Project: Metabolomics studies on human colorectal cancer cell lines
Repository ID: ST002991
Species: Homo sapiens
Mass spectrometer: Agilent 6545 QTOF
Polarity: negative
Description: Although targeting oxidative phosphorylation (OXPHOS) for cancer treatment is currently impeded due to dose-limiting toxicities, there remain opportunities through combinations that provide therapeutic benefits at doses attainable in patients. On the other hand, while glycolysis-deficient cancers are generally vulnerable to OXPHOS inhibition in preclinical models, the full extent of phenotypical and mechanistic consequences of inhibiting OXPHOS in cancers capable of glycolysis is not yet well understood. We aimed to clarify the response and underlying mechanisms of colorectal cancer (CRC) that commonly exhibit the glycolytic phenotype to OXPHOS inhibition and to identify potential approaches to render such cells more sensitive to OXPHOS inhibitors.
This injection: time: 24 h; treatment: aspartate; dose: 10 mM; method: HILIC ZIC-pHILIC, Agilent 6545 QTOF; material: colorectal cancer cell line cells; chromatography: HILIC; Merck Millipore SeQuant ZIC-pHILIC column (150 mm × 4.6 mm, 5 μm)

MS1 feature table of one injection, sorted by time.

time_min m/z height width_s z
12.22 352.098 7.0e3 20 1
12.22 173.056 7.0e3 22 -
12.22 267.073 5.1e3 20 -
12.25 174.956 2.6e3 34 -
12.26 188.092 2.5e3 53 -
12.27 191.017 2.8e3 18 -
12.28 233.038 3.7e3 66 -
12.28 594.989 2.5e3 5 -
12.30 154.037 4.0e3 237 -
12.30 235.971 2.8e3 23 -
12.33 189.033 3.9e3 17 -
12.34 188.074 2.6e3 12 -
12.34 215.090 2.5e3 12 -
12.34 373.105 2.5e3 12 -
12.35 235.025 2.6e3 14 -
12.36 187.089 9.5e3 18 -
12.37 304.072 2.5e3 9 -
12.38 651.310 7.2e3 20 -
12.38 191.017 3.2e3 128 -
12.39 416.111 5.1e3 14 -
12.39 352.098 4.9e3 9 -
12.39 144.045 4.9e3 36 -
12.39 126.020 4.3e3 16 -
12.40 122.982 3.4e3 66 -
12.40 247.446 3.0e3 4 -
12.42 304.052 5.9e3 28 -
12.43 112.015 4.9e3 124 -
12.44 144.030 4.7e3 18 -
12.44 652.312 3.0e3 17 -
12.44 178.071 2.7e3 21 -
12.45 389.077 2.8e3 103 -
12.46 444.995 4.7e3 40 -
12.46 170.080 4.5e3 24 -
12.47 60.993 7.3e3 46 -
12.47 247.166 3.9e3 14 -
12.47 192.033 3.0e3 18 -
12.47 372.098 2.6e3 57 -
12.48 116.070 4.3e3 24 -
12.48 61.003 3.8e3 48 -
12.48 283.183 3.4e3 21 -
12.48 215.090 2.6e3 16 -
12.48 148.064 2.4e3 3 -
12.49 283.163 5.6e3 22 1
12.52 258.941 2.9e3 7 -
12.52 117.038 2.7e3 25 -
12.54 131.105 1.1e4 22 -
12.54 223.170 4.0e3 31 -
12.55 344.999 5.0e3 208 -
12.56 98.036 9.5e3 20 -
12.56 104.035 9.3e3 22 -
12.56 72.046 8.5e3 20 -
12.56 295.002 3.5e3 62 -
12.56 235.025 2.7e3 20 -
12.57 104.048 5.3e3 20 -
12.57 72.056 4.5e3 22 -
12.59 231.020 5.6e3 21 -
12.59 438.965 2.7e3 69 -
12.59 304.072 2.5e3 3 -
12.60 494.994 4.7e3 18 -
12.60 168.028 3.9e3 20 -
12.61 84.057 6.8e3 21 -
12.61 189.036 3.8e3 12 -
12.61 419.078 2.4e3 159 -
12.62 231.041 2.7e3 18 -
12.62 176.002 2.6e3 21 -
12.64 173.082 6.3e3 22 -
12.64 471.945 2.9e3 10 -
12.64 138.019 2.7e3 120 -
12.65 320.011 1.1e4 23 1
12.65 320.031 6.5e3 24 -
12.66 173.098 3.1e3 19 -
12.66 326.051 3.0e3 6 -
12.71 444.995 3.8e3 17 -
12.72 187.061 6.2e3 4 -
12.72 326.034 5.4e3 7 -
12.72 301.120 3.4e3 11 -
12.73 174.957 2.8e3 12 -
12.74 339.201 2.5e3 11 -
12.75 189.076 3.0e3 22 -
12.75 373.104 2.5e3 22 -
12.77 418.099 5.9e3 20 -
12.77 326.051 3.6e3 18 -
12.77 247.452 2.7e3 3 -
12.79 430.976 2.7e3 5 -
12.81 188.035 1.1e4 31 -
12.81 188.052 5.2e3 45 -
12.82 124.991 1.1e4 19 -
12.82 189.041 9.6e3 24 -
12.82 100.040 3.1e3 20 -
12.84 187.062 6.0e3 20 -
12.84 125.004 5.7e3 19 -
12.84 233.039 5.0e3 46 -
12.87 319.098 7.7e3 15 1
12.87 143.070 2.6e3 22 -
12.88 293.133 3.4e3 20 -
12.90 258.940 3.3e3 30 -
12.91 322.030 8.6e3 21 -
12.91 373.083 4.2e3 134 1
12.92 174.957 3.1e3 18 -
12.96 189.080 6.4e3 7 -
